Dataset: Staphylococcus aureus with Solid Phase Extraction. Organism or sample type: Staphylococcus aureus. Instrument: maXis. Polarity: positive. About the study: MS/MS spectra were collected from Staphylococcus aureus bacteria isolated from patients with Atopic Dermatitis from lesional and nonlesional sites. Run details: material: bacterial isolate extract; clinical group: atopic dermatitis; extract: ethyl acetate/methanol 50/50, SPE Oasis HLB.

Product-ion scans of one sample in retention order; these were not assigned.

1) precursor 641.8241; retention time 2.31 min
217.0712 <17>
217.1192 <65>
235.1170 <45>
266.1307 <18>
269.1065 <42>
314.1696 <100>
315.1784 <19>
341.2075 <18>
347.1587 <24>
391.1805 <20>
459.2357 <17>
476.2707 <20>
603.2807 <27>
641.8188 <34>

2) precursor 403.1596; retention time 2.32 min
160.0871 <10>
171.1152 <19>
185.1633 <6>
209.0901 <6>
225.9989 <7>
227.1216 <10>
228.1151 <8>
247.0570 <6>
256.9018 <6>
275.1130 <8>
288.1905 <6>
344.1887 <9>
372.1998 <6>
403.1562 <100>

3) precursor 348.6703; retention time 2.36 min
120.0767 <18>
130.0820 <24>
132.1071 <26>
143.1200 <88>
145.0219 <33>
159.0193 <21>
171.1113 <100>
173.1292 <24>
244.1286 <28>
244.1588 <24>
245.1402 <20>
302.1253 <18>
311.1049 <25>
347.1244 <18>

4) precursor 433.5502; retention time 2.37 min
173.0927 <25>
187.0979 <20>
202.1056 <23>
215.1246 <28>
217.1190 <100>
218.1178 <19>
221.1101 <21>
233.1010 <26>
237.1262 <20>
244.1081 <22>
262.0682 <18>
285.0986 <21>
296.1609 <47>
314.1804 <20>

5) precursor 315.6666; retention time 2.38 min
102.0561 <41>
129.1031 <15>
130.0466 <20>
139.0889 <15>
147.0757 <30>
217.1340 <15>
227.0970 <22>
229.1542 <85>
230.1589 <30>
231.1573 <14>
240.1350 <27>
272.1357 <100>
273.1371 <17>
304.1729 <14>

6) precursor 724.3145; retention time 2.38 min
217.0849 <18>
252.1612 <25>
256.1297 <15>
266.1219 <16>
267.1156 <15>
328.1458 <16>
331.1555 <24>
383.1477 <18>
428.2102 <47>
429.2125 <15>
437.2007 <47>
553.2247 <18>
722.3133 <80>
724.3112 <100>

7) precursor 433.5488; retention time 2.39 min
173.0905 <47>
183.1377 <18>
192.0953 <19>
217.1219 <100>
219.1430 <23>
235.1148 <19>
240.1384 <25>
247.1848 <20>
263.1339 <26>
266.1214 <31>
268.0870 <24>
314.1702 <32>
315.1450 <23>
431.2232 <20>

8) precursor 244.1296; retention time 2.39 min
86.0948 <98>
115.0835 <30>
120.0814 <33>
130.0522 <34>
185.1214 <32>
199.1145 <26>
203.0391 <100>
215.1337 <27>

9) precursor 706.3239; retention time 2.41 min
175.1260 <9>
226.1162 <21>
251.1226 <26>
278.1471 <10>
279.1176 <26>
293.1149 <18>
322.2354 <11>
331.1750 <28>
413.1036 <11>
428.2124 <65>
429.2122 <70>
436.1951 <9>
664.4926 <10>
706.3202 <100>

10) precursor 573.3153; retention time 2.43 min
164.1050 <5>
169.1087 <14>
197.1045 <7>
235.1173 <7>
245.1279 <6>
314.1794 <6>
352.1681 <5>
413.2204 <6>
459.2599 <5>
477.2628 <5>
490.9579 <5>
532.3046 <6>
557.3010 <5>
573.3171 <100>

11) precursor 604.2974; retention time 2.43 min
169.1340 <16>
185.1160 <6>
197.1198 <8>
211.1429 <9>
227.1007 <12>
229.1182 <7>
233.1345 <13>
261.1201 <23>
262.1268 <8>
326.1717 <15>
441.1765 <7>
473.2833 <6>
489.2517 <12>
604.3052 <100>

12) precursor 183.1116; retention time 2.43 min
97.9697 <12>
99.0549 <10>
112.1040 <6>
137.0572 <11>
141.9642 <7>
155.1199 <100>
156.1169 <6>
159.9661 <15>
165.0921 <11>

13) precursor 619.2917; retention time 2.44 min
243.0276 <13>
244.1295 <39>
253.1321 <12>
267.9398 <12>
324.1567 <20>
331.9569 <15>
341.1817 <100>
342.1829 <12>
393.1548 <12>
408.1669 <13>
415.9685 <22>
435.1612 <11>
539.9960 <37>
619.2880 <30>

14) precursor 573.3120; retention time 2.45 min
157.1063 <50>
197.0997 <53>
217.1334 <100>
245.1166 <92>
275.1870 <54>
299.1456 <55>
315.1532 <64>
413.2151 <75>
441.2248 <61>
442.2231 <70>
459.2340 <56>
476.2497 <61>
556.3017 <60>
571.3561 <49>

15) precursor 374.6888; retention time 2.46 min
167.0831 <94>
185.0900 <52>
195.0693 <26>
215.0848 <24>
217.1356 <60>
233.0949 <42>
244.1610 <100>
245.1303 <24>
245.1633 <29>
246.1324 <29>
246.1794 <22>
259.0697 <47>
340.1213 <20>
366.6744 <24>

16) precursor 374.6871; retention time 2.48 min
147.1148 <6>
167.0817 <40>
195.0815 <13>
215.0867 <8>
217.1312 <11>
233.0935 <17>
243.0767 <7>
244.1660 <100>
245.1280 <10>
245.1662 <16>
259.0741 <26>
261.0840 <8>
264.1319 <7>
340.1312 <12>

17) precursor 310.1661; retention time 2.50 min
84.0477 <15>
104.0528 <100>
106.0501 <18>
129.1002 <14>
147.1126 <28>
181.0829 <13>
217.1303 <16>
226.1543 <12>
228.1344 <20>
229.1658 <12>
244.1588 <66>
245.1696 <32>
251.1162 <15>
280.1250 <19>

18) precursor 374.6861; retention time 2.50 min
147.1091 <13>
167.0811 <70>
185.0927 <34>
195.0737 <11>
211.1415 <11>
217.1391 <25>
226.1554 <11>
233.0944 <20>
243.0820 <13>
244.1658 <100>
245.1211 <18>
259.0766 <30>
321.1522 <11>
356.1335 <10>

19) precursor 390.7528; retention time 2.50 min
84.0839 <15>
157.1162 <7>
181.1343 <8>
183.1488 <14>
215.1394 <7>
226.1129 <8>
227.1076 <7>
244.1294 <100>
245.1356 <12>
267.0219 <8>
308.1618 <7>
310.2100 <13>
323.2389 <18>
341.2545 <19>

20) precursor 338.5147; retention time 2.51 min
110.0731 <32>
129.1032 <30>
143.1178 <58>
144.1245 <16>
147.1132 <23>
171.1106 <23>
180.0772 <19>
217.1312 <23>
244.1290 <24>
244.1680 <100>
249.1322 <31>
250.0852 <17>
266.1624 <18>
294.1230 <17>

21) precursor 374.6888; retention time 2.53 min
130.0453 <15>
147.1127 <44>
167.0835 <97>
185.0922 <36>
185.1367 <19>
211.1427 <19>
215.0872 <57>
217.1352 <18>
233.0929 <85>
243.0681 <28>
244.1620 <100>
245.1237 <25>
245.1739 <28>
288.0370 <15>

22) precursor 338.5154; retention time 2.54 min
86.0955 <17>
110.0709 <21>
129.1119 <13>
130.0886 <23>
168.1065 <13>
185.1645 <37>
197.0517 <11>
217.1335 <17>
226.1534 <13>
244.1254 <13>
244.1649 <100>
245.1322 <14>
248.1510 <16>
268.1598 <11>

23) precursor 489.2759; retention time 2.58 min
169.1289 <10>
183.1585 <25>
211.1433 <41>
223.1048 <10>
233.1382 <15>
234.0991 <10>
263.1150 <9>
273.1397 <10>
279.1258 <25>
279.1663 <19>
328.1262 <9>
374.2042 <9>
376.1881 <22>
489.2687 <100>

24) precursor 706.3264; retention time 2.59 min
195.1141 <9>
226.1144 <10>
234.1077 <11>
251.1163 <8>
279.1088 <8>
301.1553 <8>
331.1579 <15>
332.1677 <15>
375.2125 <8>
428.2175 <100>
429.2173 <21>
685.9138 <8>
704.3207 <11>
704.4434 <10>

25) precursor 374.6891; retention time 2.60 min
104.0533 <7>
147.1120 <8>
167.0813 <66>
185.0917 <29>
215.0869 <18>
217.1342 <19>
226.1541 <8>
233.0978 <35>
243.0787 <17>
244.1660 <100>
245.1299 <8>
245.1615 <12>
261.0885 <13>
340.1268 <12>

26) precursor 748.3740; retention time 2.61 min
244.1653 <61>
245.1281 <12>
262.0826 <11>
321.1278 <7>
332.1412 <10>
355.2049 <12>
368.2194 <7>
374.1748 <8>
477.2135 <9>
488.2816 <37>
598.3990 <9>
652.4077 <10>
730.3555 <14>
748.3733 <100>

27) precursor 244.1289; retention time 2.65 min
116.0773 <43>
121.0831 <100>
199.0942 <77>
203.0334 <91>
203.0981 <72>
220.0827 <50>

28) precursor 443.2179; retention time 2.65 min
110.0678 <22>
116.0709 <100>
147.0738 <26>
211.1485 <43>
217.1319 <35>
226.1227 <27>
233.1240 <81>
234.1346 <34>
244.1306 <39>
247.1389 <21>
248.1502 <26>
266.1693 <28>
417.2337 <22>
440.2573 <20>

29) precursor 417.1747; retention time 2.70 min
127.0858 <8>
144.0778 <4>
155.0869 <14>
156.0835 <4>
184.1552 <4>
194.1261 <4>
203.0720 <4>
245.1312 <6>
251.1197 <4>
283.1314 <4>
285.0664 <5>
302.1483 <16>
386.1874 <5>
417.1702 <100>

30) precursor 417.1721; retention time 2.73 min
112.9802 <36>
116.0722 <100>
127.0860 <85>
130.0557 <38>
143.1166 <53>
155.0818 <73>
156.0779 <45>
221.0549 <43>
235.1495 <37>
245.1329 <39>
245.1920 <45>
302.1539 <54>
324.0699 <38>
414.6957 <45>

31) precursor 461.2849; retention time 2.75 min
110.0691 <36>
170.1512 <14>
197.1317 <37>
206.1279 <24>
223.1557 <30>
229.1565 <31>
243.1351 <17>
251.1239 <19>
251.1529 <100>
360.1985 <26>
363.1688 <16>
459.1820 <22>
459.2530 <22>
461.2874 <90>

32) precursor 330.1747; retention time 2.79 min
86.0981 <11>
102.0521 <17>
116.0674 <19>
143.1171 <28>
148.0589 <15>
169.1001 <13>
171.1123 <43>
213.1653 <13>
217.1333 <47>
225.0930 <11>
227.1022 <14>
245.0631 <12>
245.1150 <100>
268.1650 <38>

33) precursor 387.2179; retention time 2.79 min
106.0489 <80>
113.0732 <28>
121.0820 <27>
155.1245 <20>
169.1125 <82>
183.1508 <40>
185.0967 <26>
188.0740 <18>
203.0997 <100>
214.1328 <61>
278.1544 <67>
316.1926 <36>
319.0884 <52>
343.2019 <20>

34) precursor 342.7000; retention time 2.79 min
86.0985 <11>
133.0598 <44>
185.1623 <15>
186.1666 <10>
197.1295 <9>
213.0873 <84>
213.1582 <17>
214.0877 <12>
215.1427 <37>
216.1391 <11>
230.1139 <100>
231.1133 <17>
243.1351 <78>
329.1770 <12>

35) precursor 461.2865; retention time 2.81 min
110.0702 <28>
178.1369 <19>
197.1341 <12>
198.1351 <12>
223.1538 <63>
229.1526 <34>
251.1479 <49>
252.1117 <8>
252.1524 <10>
263.1346 <33>
360.1866 <26>
361.1972 <20>
459.2602 <39>
461.2887 <100>

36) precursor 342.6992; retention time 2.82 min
86.0982 <26>
116.0727 <20>
133.0608 <69>
159.0920 <24>
183.1440 <25>
205.0462 <22>
213.0859 <60>
213.1605 <75>
214.0891 <25>
215.1398 <49>
216.1354 <33>
227.1797 <20>
230.1140 <72>
243.1357 <100>

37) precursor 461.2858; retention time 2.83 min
110.0746 <23>
111.0722 <21>
116.0717 <29>
169.1382 <23>
183.1535 <29>
195.1105 <33>
223.1597 <45>
251.1545 <78>
263.1403 <96>
360.1929 <31>
361.1994 <19>
362.2021 <35>
459.2648 <95>
461.2873 <100>

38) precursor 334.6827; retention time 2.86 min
86.0981 <14>
164.1073 <16>
167.0845 <11>
195.0752 <15>
201.1215 <100>
209.1307 <30>
212.1019 <60>
213.0862 <12>
213.1025 <14>
229.1246 <18>
229.1549 <51>
230.1214 <12>
249.1587 <48>
326.1845 <12>

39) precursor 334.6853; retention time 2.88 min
86.0979 <17>
132.1054 <8>
167.0811 <15>
183.1514 <11>
201.0817 <8>
201.1207 <100>
202.1248 <27>
212.1058 <54>
213.1057 <8>
229.1197 <11>
229.1531 <23>
239.1491 <8>
249.1613 <14>
309.1504 <20>

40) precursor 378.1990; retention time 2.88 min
90.0580 <27>
169.1101 <33>
173.1263 <40>
183.1532 <34>
201.1206 <89>
212.1007 <37>
217.1288 <27>
229.1515 <50>
244.1286 <100>
245.1363 <69>
261.1584 <29>
263.1368 <44>
300.1957 <33>
376.2260 <79>

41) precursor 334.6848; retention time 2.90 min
86.0976 <21>
183.1528 <18>
184.1075 <16>
201.1255 <100>
202.1275 <16>
209.1279 <15>
212.1043 <50>
215.1494 <20>
229.1492 <58>
230.1532 <18>
281.1612 <16>
309.1295 <18>
317.1037 <14>
327.1192 <14>

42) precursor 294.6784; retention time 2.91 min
87.1031 <16>
104.9049 <14>
116.0723 <78>
183.1438 <10>
221.1102 <17>
223.1518 <30>
226.1570 <13>
233.1427 <13>
235.1616 <20>
236.1553 <27>
261.1433 <12>
263.1526 <100>
264.1468 <11>
264.1670 <12>

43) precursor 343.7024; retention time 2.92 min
154.0928 <5>
169.1059 <6>
183.1457 <5>
186.1334 <4>
197.1018 <8>
214.1320 <17>
229.1548 <100>
230.1583 <14>
311.1768 <4>

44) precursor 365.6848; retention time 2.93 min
84.0804 <14>
129.0994 <15>
167.0186 <12>
167.0822 <53>
215.0744 <25>
217.1343 <12>
229.1508 <17>
243.0841 <21>
244.1337 <22>
244.1641 <100>
245.1209 <16>
245.1652 <13>
275.1717 <11>
340.1316 <26>

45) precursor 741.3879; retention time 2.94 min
211.1153 <17>
213.0874 <16>
229.1340 <18>
230.1111 <51>
233.8076 <16>
244.1319 <17>
254.0872 <19>
284.1335 <16>
484.2844 <33>
513.3033 <21>
594.3161 <23>
686.4055 <21>
739.4379 <23>
741.3874 <100>

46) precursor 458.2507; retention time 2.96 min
167.0867 <12>
169.1125 <23>
185.0884 <11>
196.0551 <13>
197.1294 <13>
205.1210 <11>
215.1372 <14>
226.1171 <12>
393.2592 <14>
413.2225 <16>
430.1949 <12>
430.2640 <44>
456.2029 <16>
458.2520 <100>

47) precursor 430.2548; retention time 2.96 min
120.0685 <17>
185.1562 <16>
186.1219 <14>
197.1015 <16>
213.0858 <19>
217.1312 <100>
230.1153 <65>
235.1184 <18>
245.0946 <19>
245.1309 <29>
246.1255 <20>
256.0695 <15>
271.0669 <31>
359.2024 <22>

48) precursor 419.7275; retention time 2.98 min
155.0790 <5>
183.1490 <9>
213.0885 <7>
217.1337 <9>
230.1142 <100>
231.1154 <6>
245.1257 <9>
337.2241 <11>
338.2201 <5>
365.2179 <13>
399.1993 <7>

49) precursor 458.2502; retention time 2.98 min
101.0246 <24>
116.0695 <22>
120.0806 <24>
129.0509 <22>
169.1396 <25>
173.1287 <23>
211.1890 <26>
214.1357 <28>
263.1581 <31>
274.1538 <32>
308.1536 <29>
353.2076 <26>
430.2642 <61>
458.2530 <100>

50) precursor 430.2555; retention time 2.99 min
123.1193 <13>
166.0977 <13>
173.1309 <14>
193.0981 <16>
216.1217 <39>
217.1316 <83>
230.1137 <100>
243.1292 <32>
244.1681 <17>
245.1337 <31>
292.1307 <14>
359.2049 <36>
399.1976 <20>
405.2151 <14>

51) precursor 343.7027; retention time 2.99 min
169.1076 <9>
214.1280 <16>
217.1352 <5>
229.1550 <100>
230.1557 <10>
311.1822 <7>

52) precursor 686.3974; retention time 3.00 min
118.0828 <13>
157.1093 <9>
183.1511 <7>
217.1207 <5>
235.1223 <14>
252.1374 <8>
294.1533 <7>
323.1683 <8>
331.1618 <11>
428.2121 <6>
429.2217 <6>
573.3220 <7>
669.3714 <7>
686.3978 <100>

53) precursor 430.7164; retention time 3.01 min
110.0697 <27>
120.0808 <42>
147.1088 <28>
155.0686 <28>
173.0914 <31>
214.1271 <28>
216.1233 <37>
217.1319 <87>
230.1122 <100>
243.1345 <40>
245.1280 <62>
292.1239 <28>
337.1147 <27>
359.2006 <47>

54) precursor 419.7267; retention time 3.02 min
105.0599 <7>
183.1480 <7>
213.0868 <9>
217.1374 <18>
230.1149 <100>
231.1137 <9>
232.1231 <12>
241.1757 <7>
245.1257 <9>
252.1268 <11>
337.2205 <9>
365.2262 <8>
366.2279 <9>
399.2146 <8>

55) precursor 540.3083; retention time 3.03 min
183.1124 <7>
183.1473 <5>
200.1391 <51>
215.1386 <100>
216.1424 <13>
228.1346 <33>
294.1784 <5>
308.1948 <9>
316.1868 <13>
409.2432 <7>
537.3038 <6>

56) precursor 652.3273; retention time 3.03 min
226.1207 <36>
230.1118 <35>
234.1095 <27>
235.1226 <39>
249.0973 <30>
266.1203 <41>
299.1782 <27>
323.1687 <54>
331.1625 <52>
340.1562 <39>
363.1721 <56>
428.2082 <100>
453.2392 <27>
558.2936 <26>

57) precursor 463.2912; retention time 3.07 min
115.0828 <21>
118.0880 <100>
129.1027 <26>
183.1503 <21>
198.1213 <22>
207.1178 <14>
226.1190 <47>
228.1675 <44>
231.1342 <16>
231.1714 <76>
243.1344 <16>
339.2061 <31>
340.1996 <18>
461.1978 <35>

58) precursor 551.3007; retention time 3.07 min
183.1121 <21>
183.1461 <12>
200.1374 <100>
215.1410 <46>
216.1431 <12>
228.1339 <86>
229.1362 <17>
229.1556 <29>
250.1147 <16>
326.2094 <100>
327.2128 <14>
437.7453 <12>
535.2985 <11>
545.2888 <11>

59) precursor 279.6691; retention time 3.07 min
84.0431 <25>
120.0812 <93>
121.0813 <22>
166.0901 <96>
171.1564 <26>
182.1526 <27>
183.1322 <38>
190.1219 <22>
199.1420 <100>
231.1136 <21>
232.1123 <23>
263.1385 <27>
278.1144 <23>
278.1545 <28>

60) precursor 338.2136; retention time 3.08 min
86.0985 <8>
110.0741 <7>
116.0701 <100>
118.0764 <11>
166.0550 <9>
209.1366 <8>
211.1402 <10>
233.1452 <7>
237.1336 <50>
251.1472 <11>
261.1303 <16>
279.1481 <7>
305.1977 <8>
336.3306 <9>

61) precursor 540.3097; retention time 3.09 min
183.1101 <5>
200.1393 <48>
201.1440 <5>
211.1475 <6>
215.1384 <100>
216.1410 <11>
228.1351 <37>
229.1341 <5>
316.1893 <9>
317.1886 <5>
325.1806 <4>
391.2363 <5>
427.2505 <8>

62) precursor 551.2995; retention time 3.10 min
195.1095 <7>
200.1394 <48>
201.1395 <8>
211.1434 <9>
215.1367 <12>
216.1409 <6>
228.1342 <42>
229.1510 <28>
325.1895 <5>
326.2085 <100>
327.2107 <7>
376.2087 <5>
409.2423 <5>
438.2368 <5>

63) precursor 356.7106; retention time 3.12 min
102.0937 <14>
159.0667 <12>
180.0709 <21>
199.1811 <13>
213.1527 <17>
223.1180 <27>
227.1842 <12>
229.1556 <100>
230.1610 <17>
240.1486 <32>
243.1574 <12>
257.1306 <15>
309.1312 <11>
337.1965 <16>

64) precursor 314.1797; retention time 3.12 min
86.0955 <18>
132.0867 <12>
138.0587 <15>
169.0855 <13>
183.1546 <12>
209.1279 <12>
217.1292 <95>
218.1382 <27>
229.1577 <48>
245.0940 <14>
245.1270 <100>
279.2276 <20>
284.1384 <16>
302.1457 <13>

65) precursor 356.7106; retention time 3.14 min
117.0586 <6>
125.1063 <9>
169.1073 <8>
173.0893 <6>
197.0896 <6>
211.1426 <6>
227.1493 <6>
227.1719 <11>
229.1549 <100>
230.1577 <11>
240.1453 <12>
245.1436 <6>
320.1680 <8>
337.1912 <24>

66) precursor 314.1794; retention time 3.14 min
110.0771 <32>
132.1031 <17>
172.1074 <24>
172.1252 <24>
201.1359 <29>
217.1036 <24>
217.1315 <100>
218.1244 <29>
245.1251 <38>
246.1260 <27>
254.2658 <19>
286.1792 <21>
312.1389 <18>
312.3640 <27>

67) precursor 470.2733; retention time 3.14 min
120.0820 <5>
217.1338 <12>
229.1542 <100>
230.1624 <7>
245.1275 <9>
410.2527 <4>

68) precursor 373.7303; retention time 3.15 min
110.0761 <25>
173.1231 <19>
179.1244 <19>
197.1259 <23>
200.1356 <28>
213.0166 <20>
215.1312 <22>
223.1581 <68>
240.1112 <23>
251.1550 <100>
268.1643 <23>
280.1732 <29>
287.1735 <19>
303.0977 <22>

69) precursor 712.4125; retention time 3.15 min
110.0764 <5>
183.1505 <7>
215.1387 <10>
229.1412 <5>
230.1107 <5>
249.0881 <5>
278.1486 <5>
300.1741 <5>
385.2242 <6>
418.6600 <5>
439.2375 <5>
570.3426 <6>
599.3322 <6>
712.4136 <100>

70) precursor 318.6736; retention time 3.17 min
116.0726 <100>
117.0593 <5>
120.0820 <21>
136.0807 <6>
166.1309 <6>
185.0229 <10>
228.1811 <8>
233.1288 <36>
233.1648 <16>
234.1269 <5>
238.1191 <6>
261.1216 <33>
261.1634 <22>
317.0454 <5>

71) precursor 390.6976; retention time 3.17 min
116.0710 <11>
143.1184 <38>
144.1224 <5>
149.0305 <6>
171.1121 <100>
193.1003 <6>
227.1007 <5>
229.1193 <7>
267.1007 <4>
270.1340 <5>
344.1795 <12>
345.1828 <4>
366.1635 <6>
390.6924 <6>

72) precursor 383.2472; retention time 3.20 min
86.0954 <9>
147.0773 <6>
169.1333 <9>
185.1624 <36>
195.1509 <5>
197.1290 <11>
211.1419 <6>
213.1595 <53>
214.1584 <8>
227.1018 <7>
244.1291 <100>
245.1335 <15>
338.2096 <11>
345.1853 <6>

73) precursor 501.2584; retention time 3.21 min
183.1489 <6>
213.0863 <11>
217.1310 <5>
230.1128 <100>
231.1149 <18>
301.1912 <4>
337.2237 <4>
365.2112 <5>

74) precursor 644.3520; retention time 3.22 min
155.0778 <15>
227.0983 <14>
229.1555 <56>
230.1506 <21>
244.1295 <15>
252.1307 <16>
302.1525 <13>
326.1717 <13>
331.1601 <13>
344.1828 <47>
428.2007 <13>
530.2940 <100>
531.3105 <26>
588.2986 <43>

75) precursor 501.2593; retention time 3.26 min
116.0736 <6>
136.0695 <7>
173.1285 <26>
183.1488 <8>
201.1199 <11>
213.0877 <18>
215.1381 <30>
216.1340 <6>
230.1130 <100>
231.1157 <9>
252.1363 <6>
326.2041 <6>
340.1591 <10>
453.2386 <11>

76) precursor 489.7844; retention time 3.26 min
173.1278 <34>
199.1439 <15>
201.1270 <12>
202.1260 <10>
203.1011 <24>
226.1181 <29>
229.1546 <75>
230.1550 <19>
312.1683 <9>
326.2049 <100>
327.2046 <20>
340.1639 <23>
425.2552 <12>
453.2441 <22>

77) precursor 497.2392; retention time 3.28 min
116.0701 <100>
117.0744 <11>
136.0757 <14>
173.1234 <6>
212.0647 <6>
230.0771 <11>
231.1204 <6>
233.1302 <9>
247.1061 <6>
279.1347 <9>
341.1171 <8>
358.1399 <21>
359.1379 <7>
376.1920 <35>

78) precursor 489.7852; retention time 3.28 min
173.1288 <32>
201.1200 <13>
202.1267 <11>
203.1011 <28>
226.1144 <18>
229.1577 <69>
245.1386 <11>
326.2104 <100>
327.2177 <35>
328.2100 <15>
340.1613 <35>
390.2032 <11>
453.2466 <30>
455.2615 <10>

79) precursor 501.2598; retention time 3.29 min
86.0988 <14>
117.0755 <16>
157.0620 <16>
173.1315 <49>
215.1402 <82>
216.1382 <14>
226.1198 <34>
229.1577 <15>
230.1114 <100>
235.1459 <19>
245.1276 <25>
261.1647 <17>
316.1871 <15>
340.1578 <29>

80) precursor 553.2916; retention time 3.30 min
116.0714 <56>
183.1506 <8>
230.1133 <100>
231.1160 <15>
233.1294 <15>
235.1445 <9>
240.1716 <10>
252.1354 <7>
261.1247 <20>
263.1380 <10>
337.2211 <12>
365.2180 <9>
376.1894 <12>
377.1782 <8>

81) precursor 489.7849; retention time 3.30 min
173.1249 <25>
195.1105 <15>
199.1377 <19>
201.1224 <23>
203.1006 <18>
208.0710 <11>
229.1568 <54>
326.2086 <100>
327.2205 <20>
340.1577 <23>
436.2375 <11>
437.2152 <10>
453.2444 <17>
470.2540 <10>

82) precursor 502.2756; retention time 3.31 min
106.0526 <26>
136.0790 <57>
173.1272 <100>
200.1379 <26>
201.1254 <28>
211.1440 <39>
215.1390 <97>
216.1473 <35>
226.1190 <47>
231.1124 <26>
340.1627 <60>
352.1966 <26>
453.2417 <51>
474.2339 <30>

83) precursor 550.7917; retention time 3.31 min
116.0678 <5>
136.0756 <4>
183.1476 <6>
213.0893 <5>
217.1340 <7>
230.1134 <100>
231.1175 <12>
235.1421 <12>
245.1281 <10>
252.1326 <6>
263.1380 <13>
337.2222 <14>
365.2192 <9>
399.2007 <4>

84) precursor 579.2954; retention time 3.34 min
174.1009 <17>
175.0210 <16>
207.1078 <20>
229.1521 <100>
230.1104 <22>
230.1590 <17>
245.1316 <29>
263.1411 <36>
287.1349 <62>
329.1721 <16>
333.0644 <17>
337.2307 <19>
440.2173 <16>
440.2520 <26>

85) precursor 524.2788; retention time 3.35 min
171.1480 <68>
172.1519 <21>
199.1444 <90>
229.1237 <15>
229.1543 <100>
230.1590 <27>
245.1184 <78>
246.1179 <43>
411.1956 <14>
425.2061 <45>
425.7060 <29>
442.2851 <19>
455.2486 <16>
472.2886 <17>

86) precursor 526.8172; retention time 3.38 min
169.1374 <6>
171.1527 <8>
183.1518 <10>
188.0674 <7>
199.1466 <15>
229.1546 <100>
230.1536 <9>
245.1828 <7>
268.1657 <7>
284.1938 <11>
336.2061 <7>
393.2130 <7>
425.7163 <6>
526.8121 <38>

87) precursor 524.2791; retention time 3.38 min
86.0908 <10>
116.0711 <7>
160.0750 <8>
171.1485 <24>
199.1414 <18>
229.1538 <100>
230.1608 <9>
245.1149 <28>
263.0741 <9>
339.2443 <10>
367.2456 <7>
393.2240 <8>
425.2168 <7>
441.7707 <8>

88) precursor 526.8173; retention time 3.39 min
169.1350 <18>
171.1108 <10>
171.1485 <8>
183.1461 <9>
199.1489 <21>
229.1553 <100>
230.1598 <33>
302.1530 <8>
376.2229 <8>
425.2094 <7>
441.7721 <15>
523.3480 <8>
524.3375 <11>
526.8146 <45>

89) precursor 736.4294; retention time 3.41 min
116.0755 <4>
213.1230 <100>
214.1308 <19>
312.1979 <4>
315.1378 <4>
323.2098 <5>
523.2844 <4>

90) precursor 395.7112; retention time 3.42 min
120.0816 <19>
136.0806 <24>
155.0825 <24>
217.1357 <37>
229.1575 <100>
233.1262 <48>
245.1312 <58>
257.1310 <22>
261.1214 <34>
262.1288 <28>
286.1712 <33>
302.1613 <20>
383.2351 <33>
387.2098 <19>

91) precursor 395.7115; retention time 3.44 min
120.0838 <29>
183.1449 <21>
217.0694 <25>
217.1258 <38>
229.1524 <100>
233.1281 <25>
237.1374 <21>
245.1256 <42>
257.1377 <37>
261.1192 <53>
318.1595 <20>
364.2393 <23>
372.7120 <28>
393.7216 <25>
